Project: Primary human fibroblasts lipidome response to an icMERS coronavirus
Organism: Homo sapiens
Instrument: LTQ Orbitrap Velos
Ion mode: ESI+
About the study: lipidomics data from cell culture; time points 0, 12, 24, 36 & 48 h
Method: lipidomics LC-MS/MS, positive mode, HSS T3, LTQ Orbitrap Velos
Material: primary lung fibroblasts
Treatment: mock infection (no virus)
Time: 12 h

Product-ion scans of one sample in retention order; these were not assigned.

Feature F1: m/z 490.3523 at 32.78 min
(473.3347) 100, (455.3007) 22, (472.4886) 18, (329.2742) 16, (405.3039) 12,
(432.2935) 6, (151.1473) 6, (430.2706) 5, (406.4396) 5, (445.4278) 5,
(429.4178) 3, (481.7322) 2, (434.3482) 2, (301.3435) 2, (395.3779) 2,
(389.4369) 2, (459.3156) 2

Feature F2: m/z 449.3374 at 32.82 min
(431.4427) 100, (391.4399) 24, (389.4609) 21, (432.3550) 15, (393.3166) 15,
(407.4019) 9, (433.2214) 8, (376.3998) 7, (289.2809) 7, (109.1023) 6,
(405.4642) 6, (403.6710) 5, (365.0961) 5, (408.3937) 5, (404.4799) 4,
(290.0659) 4, (415.4382) 4, (387.4537) 4, (444.1255) 4, (335.4111) 4,
(293.3232) 3, (231.2672) 3

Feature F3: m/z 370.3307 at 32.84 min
(370.3340) 100, (97.1009) 65, (95.0852) 49, (109.1010) 45, (334.3099) 38,
(111.1166) 32, (340.3570) 31, (352.3210) 30, (123.1169) 30, (328.3214) 14,
(137.1323) 13, (127.1117) 13, (113.0960) 13, (305.3203) 13, (99.0801) 11,
(151.1481) 9, (323.3310) 8, (141.1277) 7, (125.1325) 7, (165.1642) 6,
(149.0600) 5, (179.1785) 5

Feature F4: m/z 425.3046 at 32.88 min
(369.2533) 100, (407.3903) 34, (341.2013) 27, (408.4111) 17, (323.2811) 9,
(267.1586) 7, (313.3029) 7, (406.4702) 7, (368.4317) 4, (365.3332) 4,
(370.1803) 4, (389.1219) 3, (285.2741) 3, (151.0999) 3, (397.3050) 3,
(225.1546) 3, (381.3462) 3, (165.1918) 2, (417.0851) 2, (219.0928) 2,
(355.3092) 2, (325.2795) 2

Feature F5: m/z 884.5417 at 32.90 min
(797.6802) 100, (548.0333) 53, (866.8505) 50, (840.3589) 38, (869.9929) 35,
(875.5906) 26, (800.6048) 22, (843.5356) 22, (812.6688) 22, (786.6362) 20,
(799.6089) 19, (806.3974) 18, (388.1783) 18, (862.9612) 15, (798.9410) 13,
(572.2241) 13, (699.2553) 12, (504.4329) 12, (463.4534) 11, (824.9228) 11,
(744.5607) 11, (599.1524) 11

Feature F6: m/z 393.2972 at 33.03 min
(375.3972) 100, (376.3586) 75, (281.1906) 74, (280.1703) 45, (335.4158) 45,
(148.9401) 40, (150.0286) 34, (151.0793) 27, (113.1385) 17, (109.0363) 15,
(169.0644) 15, (263.1763) 15, (357.4213) 13, (333.3187) 12, (114.1159) 12,
(279.2817) 10, (384.9398) 9, (225.2110) 9, (167.9640) 8, (337.4090) 7,
(167.0575) 7, (308.0897) 5

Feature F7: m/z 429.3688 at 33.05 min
(341.1070) 100, (318.9846) 66, (411.4698) 60, (311.2512) 31, (412.3813) 25,
(359.0155) 19, (342.2142) 17, (402.1519) 16, (371.3516) 15, (298.3339) 14,
(370.7230) 13, (360.2677) 10, (388.2809) 10, (373.3658) 10, (369.2555) 9,
(387.3406) 9, (344.1912) 8, (316.3588) 8, (394.4036) 6, (413.0697) 6,
(163.1261) 6, (297.2756) 6

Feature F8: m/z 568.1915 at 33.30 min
(519.1827) 100, (371.1000) 43, (550.7106) 29, (551.6019) 21, (549.6030) 10,
(505.5748) 10, (508.5523) 9, (507.6096) 8, (510.4985) 6, (523.5988) 6,
(533.7330) 4, (532.3753) 4, (465.5147) 3, (524.5319) 3, (437.4897) 3,
(560.1154) 2, (297.2275) 2, (555.0413) 2, (531.4683) 2, (483.3575) 2,
(312.2218) 2

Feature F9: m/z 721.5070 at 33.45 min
(703.7637) 100, (663.5897) 55, (184.0518) 48, (661.4909) 29, (352.4277) 26,
(713.5864) 22, (634.4432) 22, (636.3612) 21, (637.4763) 21, (689.6293) 20,
(496.0622) 20, (645.8048) 19, (420.3015) 18, (704.7247) 16, (619.3469) 16,
(547.5782) 15, (605.5638) 14, (662.2899) 12, (461.4397) 12, (597.6531) 11,
(437.4105) 10, (575.5580) 10

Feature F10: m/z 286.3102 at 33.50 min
(268.2388) 100, (269.2517) 30, (177.0503) 18, (240.1969) 13, (254.1831) 11,
(223.2657) 10, (228.1378) 9, (201.1279) 7, (180.0997) 7, (179.0649) 6,
(155.0121) 6, (143.1788) 5, (137.0938) 5, (191.1888) 5, (169.1346) 4,
(86.0857) 4, (229.0388) 4, (243.0945) 4, (210.2607) 4, (226.1819) 4,
(244.0667) 3, (227.2214) 3

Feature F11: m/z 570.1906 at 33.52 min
(553.4855) 100, (521.1846) 98, (552.3526) 80, (373.1953) 29, (485.4635) 14,
(371.2169) 13, (512.3978) 12, (561.9908) 11, (554.2586) 9, (510.2678) 8,
(524.1863) 7, (507.5318) 7, (481.5776) 7, (509.5814) 6, (521.7874) 6,
(471.4216) 6, (525.3578) 6, (511.3760) 6, (534.5808) 5, (518.6327) 5,
(514.7244) 5, (527.5988) 5

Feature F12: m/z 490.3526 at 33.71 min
(473.3875) 100, (472.4451) 39, (329.1697) 15, (455.4122) 14, (481.7146) 13,
(151.0782) 12, (446.0360) 7, (406.2587) 5, (473.9962) 5, (430.3779) 4,
(278.3474) 4, (364.1971) 3, (331.2470) 3, (434.4532) 3, (378.4447) 3,
(405.3214) 3, (413.8666) 3, (432.4795) 3, (433.5023) 2, (391.3881) 2,
(448.1449) 2

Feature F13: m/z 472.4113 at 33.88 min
(455.4731) 100, (454.4234) 66, (387.1760) 22, (427.4941) 19, (417.1995) 14,
(464.2780) 12, (412.4212) 12, (444.5461) 12, (188.0562) 11, (457.1530) 10,
(428.3683) 10, (265.2965) 9, (351.7022) 8, (345.6892) 8, (385.2225) 8,
(346.3943) 8, (193.1974) 8, (429.3621) 8, (279.2429) 8, (411.4521) 7,
(414.4402) 7, (380.3566) 6

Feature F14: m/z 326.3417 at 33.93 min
(251.0075) 100, (308.3020) 80, (309.3040) 39, (74.0632) 25, (267.2402) 23,
(290.3027) 22, (266.1993) 21, (88.1013) 19, (85.0975) 18, (175.0277) 14,
(284.3374) 13, (241.1603) 11, (86.0584) 10, (169.1809) 8, (132.0034) 7,
(228.2798) 6, (163.1438) 6, (255.1383) 6, (57.0423) 5, (252.0800) 5,
(261.2742) 5, (225.2593) 5

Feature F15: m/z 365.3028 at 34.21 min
(347.3372) 100, (329.3788) 23, (307.2576) 10, (309.3766) 10, (289.3383) 9,
(348.2519) 7, (305.0732) 7, (283.1796) 6, (97.1240) 6, (211.1434) 6,
(319.3483) 6, (239.0925) 5, (308.1062) 5, (138.1205) 5, (207.2303) 4,
(183.2303) 4, (123.1406) 4, (249.0555) 4, (269.2592) 4, (227.1813) 4,
(137.1173) 4, (349.0999) 4

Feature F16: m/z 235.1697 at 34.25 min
(118.0362) 100, (217.2063) 26, (189.1166) 12, (179.1737) 11, (207.0894) 8,
(218.2516) 7, (109.1441) 6, (149.1285) 5, (193.1183) 5, (163.1937) 4,
(135.0875) 3, (147.0311) 2, (165.1031) 2, (177.1278) 2

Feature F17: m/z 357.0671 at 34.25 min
(357.0672) 100, (287.0066) 31, (268.9957) 10, (285.0098) 7, (286.0109) 6,
(295.2983) 4, (296.2943) 2, (267.9953) 2, (266.9964) 2, (181.8906) 2,
(181.0704) 2, (277.1837) 2, (254.7378) 2, (354.8389) 2, (260.0784) 2,
(345.3094) 2

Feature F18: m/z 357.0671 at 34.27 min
(339.3502) 100, (296.3387) 91, (283.1625) 65, (287.1388) 63, (295.3637) 44,
(269.1562) 42, (267.1592) 39, (245.2103) 34, (340.3009) 31, (297.3303) 24,
(328.7076) 23, (299.3509) 23, (272.1154) 19, (265.1492) 18, (301.3773) 15,
(273.2955) 15, (219.1843) 12, (281.2603) 12, (300.3513) 11, (225.0973) 10,
(135.1086) 10, (226.2105) 10

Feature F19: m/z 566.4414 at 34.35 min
(369.3809) 100, (549.5587) 26, (548.6676) 26, (531.2997) 13, (470.7527) 7,
(508.4563) 6, (522.3604) 5, (506.6817) 5, (342.3172) 4, (509.3861) 4,
(237.2421) 4, (504.6165) 4, (513.4331) 4, (323.1931) 3, (427.3502) 3,
(520.5297) 2, (375.3635) 2, (550.5609) 2, (536.4555) 2, (455.2517) 2,
(510.6978) 2, (440.9828) 2

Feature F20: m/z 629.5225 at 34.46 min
(629.5226) 100, (517.3974) 35, (431.3368) 18, (475.3996) 8, (543.4614) 7,
(487.3987) 2, (461.3347) 2, (363.2741) 2, (614.4996) 2, (557.4773) 1,
(500.4075) 1, (388.2817) 1, (444.3443) 1, (364.2817) 1

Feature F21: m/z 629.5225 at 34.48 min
(517.4210) 100, (431.3690) 23, (543.4999) 17, (487.4444) 8, (475.4262) 6,
(461.3693) 5, (364.2947) 4, (599.5681) 2

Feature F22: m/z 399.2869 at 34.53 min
(381.3163) 100, (199.0741) 95, (296.2954) 86, (99.0798) 82, (128.9528) 78,
(262.8508) 60, (113.0077) 56, (158.9768) 55, (193.1278) 51, (123.1171) 51,
(357.8316) 47

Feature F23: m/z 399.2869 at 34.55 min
(299.1577) 100, (381.3164) 42, (255.2710) 16, (339.2554) 10, (199.0569) 9,
(273.1227) 6, (363.4334) 5, (341.2550) 5, (296.2410) 4, (380.2422) 3,
(311.3335) 3, (149.0733) 3, (287.2856) 3, (227.2830) 3, (129.1332) 3,
(175.0500) 3, (337.3182) 2, (219.2275) 2, (371.4232) 2

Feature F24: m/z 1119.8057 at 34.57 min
(571.5347) 100, (1034.3041) 17, (1060.1978) 14, (705.6138) 12, (903.8889) 12,
(949.1234) 11, (813.7620) 11, (1046.8954) 9, (831.7365) 9, (818.7295) 8,
(756.7091) 8, (1068.8191) 8, (787.5967) 8, (919.1349) 8, (763.5662) 7,
(1060.9796) 6, (776.5527) 6, (1094.7062) 6, (911.4348) 5, (837.9406) 5,
(603.5228) 5, (945.9092) 5

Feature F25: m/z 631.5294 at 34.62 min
(631.5297) 100, (518.4005) 14, (519.4033) 13, (476.4027) 9, (432.3398) 7,
(433.3431) 4, (477.4056) 4, (475.4001) 3, (544.4658) 3, (545.4684) 3,
(431.3362) 3, (517.3978) 2, (558.4816) 2, (462.3388) 1, (616.5110) 1,
(488.4017) 1, (559.4884) 1, (615.5116) 1, (364.2785) 1

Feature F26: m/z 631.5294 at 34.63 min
(518.4583) 100, (519.4691) 80, (432.3811) 21, (517.4828) 20, (545.5439) 13,
(544.5238) 13, (476.4882) 13, (433.3934) 12, (431.3981) 9, (488.4551) 8,
(462.4444) 5, (477.4561) 5, (489.4546) 4, (475.4853) 4, (365.3090) 4,
(364.2910) 3, (463.4190) 3, (558.5404) 3, (501.5822) 2, (543.6250) 2,
(601.6906) 2, (487.5659) 2

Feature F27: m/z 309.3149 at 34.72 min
(291.2778) 100, (81.0387) 30, (111.0744) 29, (123.1104) 20, (109.0344) 19,
(151.0552) 18, (179.1576) 17, (221.1694) 16, (71.0137) 14, (193.2038) 14,
(251.0534) 11, (137.0792) 9, (267.1322) 9, (225.1577) 8, (252.0170) 7,
(168.0059) 6, (125.0271) 6, (223.9881) 6, (85.0409) 6, (235.1596) 6,
(113.0397) 5, (166.9983) 5

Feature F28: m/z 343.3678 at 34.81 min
(240.2696) 100, (325.1794) 23, (283.2557) 18, (285.0898) 17, (243.2364) 17,
(334.3463) 14, (244.0245) 13, (233.1805) 12, (259.1878) 12, (205.2627) 9,
(287.3293) 9, (183.2070) 8, (280.0478) 8, (328.0496) 7, (129.9940) 7,
(212.1611) 7, (280.9340) 6, (256.1414) 6, (277.2950) 5, (220.1173) 5,
(299.2708) 5, (225.1187) 5

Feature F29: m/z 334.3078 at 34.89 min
(316.3633) 100, (171.1520) 46, (247.1564) 26, (97.0919) 22, (179.1447) 21,
(111.0485) 21, (291.1063) 19, (271.2758) 18, (125.1229) 17, (135.9164) 17,
(164.1705) 16, (318.1892) 14, (152.0230) 14, (248.9319) 12, (242.2832) 12,
(204.0686) 11, (256.9833) 11, (151.1164) 10, (225.2281) 10, (278.2218) 10,
(236.2927) 9, (221.0666) 8

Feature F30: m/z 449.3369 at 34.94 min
(431.4041) 100, (389.4344) 19, (432.3546) 10, (430.7439) 9, (291.2329) 7,
(393.2037) 7, (365.2633) 6, (387.4072) 6, (376.2535) 6, (405.2924) 5,
(403.3744) 5, (123.1092) 5, (279.3023) 5, (165.1115) 4, (349.3307) 4,
(151.0905) 4, (265.1764) 4, (433.1461) 4, (375.3328) 4, (390.8274) 4,
(295.1773) 4, (345.2584) 4

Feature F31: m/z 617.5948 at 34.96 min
(320.2722) 100, (609.3453) 12, (599.5660) 10, (600.4327) 10, (559.5060) 5,
(601.4739) 4, (533.2335) 4, (577.5066) 3, (469.4198) 3, (581.9534) 2,
(572.5798) 2, (543.6384) 2

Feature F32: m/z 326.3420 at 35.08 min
(251.0632) 100, (284.3482) 58, (308.3280) 50, (283.1132) 36, (267.1790) 28,
(266.0911) 21, (183.2096) 20, (174.9586) 19, (239.1837) 14, (182.0938) 13,
(132.1631) 13, (219.2510) 10, (268.2621) 10, (281.1191) 9, (200.1358) 9,
(280.2477) 7, (109.0479) 7, (167.1648) 6, (270.2919) 5, (123.0297) 5,
(269.1345) 5, (253.2265) 4

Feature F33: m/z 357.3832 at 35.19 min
(340.3282) 100, (339.3473) 89, (133.0915) 22, (148.8526) 20

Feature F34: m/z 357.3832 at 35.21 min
(311.3769) 100, (231.2599) 98, (245.2532) 87, (348.9597) 66, (297.0531) 63,
(203.1699) 52, (193.0471) 41, (259.0144) 41, (288.2399) 38, (296.3461) 38,
(298.0381) 35, (228.1159) 34, (302.2916) 28, (299.3656) 28, (321.3977) 27,
(348.2055) 27, (197.1367) 25, (295.3313) 25, (199.1560) 23, (315.2682) 19,
(115.0355) 18, (124.1416) 18

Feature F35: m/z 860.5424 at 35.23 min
(842.7457) 100, (801.5861) 76, (675.7347) 65, (775.5081) 32, (786.7836) 32,
(815.4105) 31, (799.7611) 26, (824.5932) 26, (772.7969) 23, (590.1486) 22,
(774.1163) 21, (341.1777) 20, (778.5659) 19, (843.7733) 18, (333.6853) 18,
(677.6298) 18, (713.5179) 17, (754.6480) 16, (256.2461) 16, (693.5892) 15,
(757.5115) 15, (310.1683) 14

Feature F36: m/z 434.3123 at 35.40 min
(416.3917) 100, (417.3851) 100, (323.0325) 65, (375.3337) 27, (377.2567) 19,
(163.1333) 17, (419.7713) 16, (195.1204) 14, (425.4035) 12, (398.4649) 12,
(268.1830) 11, (262.2136) 11, (197.1764) 11, (304.3498) 11, (343.3262) 11,
(239.0967) 10, (191.1841) 10, (176.0214) 9, (392.3707) 9, (152.8921) 9,
(330.1937) 9, (211.0242) 9

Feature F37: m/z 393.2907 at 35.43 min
(375.4102) 100, (376.3465) 58, (281.2886) 30, (335.3397) 28, (150.0486) 22,
(280.1550) 16, (151.1061) 15, (149.0380) 14, (309.2884) 11, (333.3884) 9,
(351.3523) 8, (365.3387) 8, (112.9865) 8, (347.4224) 7, (253.2741) 7,
(167.1064) 6, (336.9679) 6, (317.3284) 6, (308.1135) 5, (279.3266) 5,
(299.2226) 5, (277.3080) 5

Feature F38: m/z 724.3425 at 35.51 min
(707.6292) 100, (705.8135) 28, (665.5878) 26, (689.5871) 26, (706.6356) 23,
(599.7281) 22, (625.7576) 22, (664.5167) 21, (639.3845) 19, (643.8428) 19,
(715.4277) 18, (680.3927) 18, (691.6317) 17, (626.6578) 15, (668.6623) 15,
(600.6748) 13, (666.6674) 12, (355.2279) 10, (595.3313) 10, (681.6967) 10,
(651.5057) 9, (623.7688) 9

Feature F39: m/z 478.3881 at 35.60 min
(461.4748) 100, (300.3016) 85, (460.4742) 53, (349.2136) 20, (297.2690) 16,
(180.0272) 15, (162.9597) 14, (405.3886) 10, (127.0187) 9, (433.3777) 8,
(347.2845) 8, (145.0584) 8, (391.2403) 6, (393.0674) 6, (403.4337) 6,
(420.2231) 6, (423.4436) 5, (241.2214) 5, (442.6655) 5, (415.3780) 4,
(437.2913) 4, (446.4335) 4

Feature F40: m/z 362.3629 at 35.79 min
(345.4032) 100, (327.2275) 28, (270.2621) 20, (307.2270) 14, (185.0915) 13,
(190.1792) 11, (204.1537) 11, (278.1071) 10, (304.1894) 8, (285.1543) 8,
(319.3530) 8, (263.1459) 8, (268.3356) 8, (177.2061) 8, (205.2015) 7,
(125.1481) 7, (302.2619) 7, (325.1577) 7, (260.1624) 6, (271.1945) 6,
(192.1760) 6, (291.1458) 5

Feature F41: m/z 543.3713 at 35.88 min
(526.4398) 100, (525.4276) 69, (508.4930) 47, (485.4294) 33, (496.4188) 28,
(498.3154) 27, (483.4493) 24, (484.4558) 18, (487.4730) 14, (499.3759) 14,
(387.4118) 9, (497.4907) 8, (502.4695) 8, (450.4276) 8, (467.4324) 8,
(534.9887) 7, (258.1437) 6, (339.0233) 5, (273.2442) 5, (411.3126) 5,
(337.2841) 5, (416.4723) 5

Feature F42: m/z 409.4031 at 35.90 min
(391.3406) 100, (373.3381) 14, (151.1377) 12, (109.1031) 10, (392.3459) 8,
(123.0910) 7, (193.2420) 7, (165.1501) 6, (125.0897) 6, (350.3475) 6,
(363.3835) 5, (137.0449) 5, (353.4207) 5, (365.2868) 5, (191.1399) 5,
(283.3077) 5, (267.2732) 5, (325.1695) 4, (297.0875) 4, (261.2783) 4,
(249.2394) 4, (163.0647) 3

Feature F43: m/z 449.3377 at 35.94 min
(431.5177) 100, (389.3567) 49, (432.5063) 26, (403.4577) 14, (333.2477) 12,
(407.4845) 11, (376.4435) 11, (388.3664) 11, (430.8244) 10, (391.1735) 9,
(375.3972) 9, (362.1919) 8, (239.2903) 7, (137.1099) 7, (373.2886) 7,
(153.0647) 6, (323.2918) 6, (405.4069) 6, (263.1198) 5, (318.3304) 4,
(392.4690) 4, (380.1898) 4

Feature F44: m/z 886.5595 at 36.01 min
(283.2540) 100, (641.5042) 97, (509.3480) 77, (868.7055) 63, (441.4720) 61,
(669.5532) 46, (802.1017) 45, (485.3319) 38, (869.6164) 37, (483.4670) 35,
(745.6964) 25, (805.6611) 25, (847.1226) 22, (469.5378) 22, (515.3511) 21,
(255.2766) 21, (626.6738) 21, (812.6864) 19, (828.0822) 19, (597.7021) 17,
(815.6790) 16, (799.6574) 16

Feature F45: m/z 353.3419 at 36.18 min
(109.1015) 100, (335.3304) 97, (123.1172) 96, (149.1323) 70, (128.9536) 66,
(95.0853) 59, (295.3009) 49, (97.1006) 46, (111.1168) 42, (167.1430) 41,
(163.1483) 40, (278.8233) 36, (325.8357) 30, (338.6562) 30, (100.0604) 29

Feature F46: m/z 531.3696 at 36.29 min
(513.5073) 100, (471.4156) 28, (514.5392) 24, (496.5724) 23, (473.4492) 20,
(363.2959) 15, (447.3387) 14, (488.4933) 10, (245.1664) 9, (522.1263) 9,
(297.1879) 8, (361.1972) 7, (219.1172) 7, (388.3402) 7, (443.4123) 7,
(353.9675) 7, (489.4519) 6, (405.3821) 6, (389.2448) 6, (501.5474) 6,
(342.2323) 6, (292.6854) 6

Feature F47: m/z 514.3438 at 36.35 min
(458.3610) 100, (402.2720) 21, (459.3616) 8, (497.4847) 7, (496.5407) 4,
(457.7382) 3, (308.2285) 2

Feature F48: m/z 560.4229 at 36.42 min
(542.5536) 100, (543.5200) 91, (473.5310) 78, (222.0774) 63, (541.7579) 58,
(500.5706) 52, (515.4290) 44, (501.4975) 37, (502.7044) 31, (223.2330) 28,
(426.1734) 20, (441.4557) 20, (434.4931) 20, (544.4406) 17, (475.4125) 16,
(498.9236) 15, (407.3294) 12, (309.1307) 11, (308.3381) 11, (525.6376) 11,
(499.9228) 10, (372.7790) 9

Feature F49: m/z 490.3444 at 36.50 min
(472.4899) 100, (473.5246) 100, (481.5577) 39, (405.1776) 34, (482.4840) 32,
(430.3390) 26, (434.2983) 25, (378.3055) 22, (432.4491) 22, (391.3968) 19,
(462.4604) 18, (448.1066) 17, (431.4557) 16, (209.2318) 16, (353.0114) 16,
(455.3773) 14, (373.1875) 14, (401.9027) 12, (386.2722) 11, (390.4759) 11,
(463.4530) 10, (371.4564) 10

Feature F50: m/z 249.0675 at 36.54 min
(132.0381) 100, (118.1169) 27, (231.2184) 13, (175.8058) 6, (161.1142) 5,
(186.9667) 3, (135.0713) 3

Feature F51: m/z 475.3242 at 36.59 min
(363.1987) 100, (419.2617) 90, (362.1961) 68, (418.2584) 24, (475.3242) 22,
(361.1928) 12, (307.1349) 4, (306.1339) 3

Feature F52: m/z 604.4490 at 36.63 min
(132.1194) 100, (586.4802) 30, (473.4525) 28, (569.6328) 12, (587.5591) 12,
(546.4319) 9, (547.5805) 8, (265.2498) 7, (595.5851) 7, (574.4935) 7,
(545.4543) 7, (519.5969) 6, (559.6697) 6, (417.2812) 6, (568.6901) 5,
(378.8494) 5, (544.2738) 5, (542.8969) 4, (342.3475) 4, (558.3284) 4,
(560.7246) 3, (472.7190) 3

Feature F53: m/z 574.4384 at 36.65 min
(311.2692) 100, (301.2468) 89, (557.5310) 84, (529.4979) 61, (489.3538) 54,
(556.5146) 45, (516.4434) 37, (475.4016) 30, (473.3904) 25, (511.3775) 17,
(497.5327) 17, (462.5151) 16, (513.2609) 15, (542.5021) 15, (555.5367) 14,
(515.2724) 13, (539.5721) 11, (543.7955) 10, (384.3472) 10, (545.8104) 9,
(263.1825) 9, (527.4442) 9

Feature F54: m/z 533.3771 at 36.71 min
(473.4134) 100, (515.4979) 45, (474.4425) 29, (477.4209) 16, (475.3784) 12,
(525.0721) 10, (516.3995) 9, (459.5027) 7, (407.3353) 7, (497.3806) 5,
(505.5539) 4, (325.3159) 3, (487.4843) 3, (460.3621) 3, (415.9491) 3,
(307.1805) 2, (211.1661) 2, (397.2539) 2, (491.4449) 2, (351.3029) 2

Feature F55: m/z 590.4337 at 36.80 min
(573.5598) 100, (572.3149) 43, (395.3244) 39, (396.3448) 32, (394.2707) 26,
(530.9219) 10, (527.5594) 7, (574.3341) 6, (545.6143) 5, (239.1045) 5,
(544.5020) 4, (472.3723) 4, (447.2221) 4, (548.3810) 4, (491.7246) 4,
(441.3302) 4, (487.5096) 4, (454.2861) 3, (509.5734) 3, (420.9263) 3,
(540.4345) 3, (325.3223) 3

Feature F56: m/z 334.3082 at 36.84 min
(317.3330) 100, (234.2193) 90, (199.2010) 89, (274.1851) 87, (123.0688) 80,
(81.0965) 77, (288.2670) 50, (246.1140) 46, (239.0834) 46, (306.3774) 42,
(312.1310) 40, (112.1090) 37, (221.2468) 26, (278.3229) 23, (289.9276) 20

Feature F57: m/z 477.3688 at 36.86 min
(459.4445) 100, (460.3639) 32, (421.3984) 14, (420.3661) 11, (392.1406) 9,
(446.7580) 8, (419.3841) 8, (407.4995) 8, (433.4793) 8, (468.7405) 7,
(441.4380) 7, (417.3839) 7, (300.2450) 7, (393.0550) 6, (435.5163) 6,
(445.3165) 6, (415.3487) 6, (335.3410) 6, (388.3863) 6, (377.6640) 5,
(268.3246) 5, (102.1024) 4

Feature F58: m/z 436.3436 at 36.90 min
(391.3080) 100, (419.3817) 74, (417.7541) 3, (376.3285) 2

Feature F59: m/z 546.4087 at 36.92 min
(529.5161) 100, (528.5463) 40, (488.4061) 24, (473.3302) 23, (502.7854) 19,
(511.3843) 17, (490.4370) 17, (486.5416) 17, (485.7573) 16, (403.2612) 14,
(461.3484) 12, (313.1284) 11, (487.4817) 11, (500.5417) 10, (460.3317) 10,
(504.5266) 10, (538.0615) 9, (428.2653) 8, (519.4391) 8, (483.5233) 8,
(474.3440) 8, (413.3362) 8

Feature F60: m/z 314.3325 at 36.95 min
(254.3103) 100, (296.2609) 3, (297.3507) 3

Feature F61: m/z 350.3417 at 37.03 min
(332.3290) 100, (333.4106) 75, (86.0850) 29, (292.3303) 21, (168.1935) 20,
(290.2211) 17, (307.7737) 17, (154.0391) 16, (237.1847) 15, (306.2372) 14,
(266.3271) 12, (271.0286) 12, (210.2426) 12, (293.0621) 12, (154.8562) 11,
(279.0857) 11, (195.1598) 11, (180.1795) 11, (308.8288) 10, (158.1696) 9,
(250.1009) 9, (277.2222) 8

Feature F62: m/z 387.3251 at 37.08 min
(201.0620) 100, (173.0883) 14, (359.4020) 6, (368.8261) 6, (217.2227) 6,
(145.0946) 5, (231.2872) 5, (229.1913) 5, (331.2789) 5, (295.3280) 4,
(259.2233) 4, (105.0712) 4, (289.3066) 4, (171.0399) 4, (202.0668) 4,
(203.0945) 3, (187.0760) 3, (133.1161) 3, (327.6707) 3, (303.2067) 3,
(342.3836) 3, (313.2819) 3

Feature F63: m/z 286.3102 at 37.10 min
(268.2469) 100, (286.3131) 53, (244.2564) 28, (269.1917) 21, (240.1761) 17,
(118.0929) 12, (226.2209) 11, (251.3170) 10, (212.7635) 9, (163.0690) 9,
(154.0500) 8, (245.0893) 8, (257.2974) 8, (222.9892) 8, (188.1731) 7,
(256.0016) 7, (183.1481) 6, (193.1186) 6, (197.0877) 5, (266.2249) 5,
(155.0841) 5, (153.1912) 5
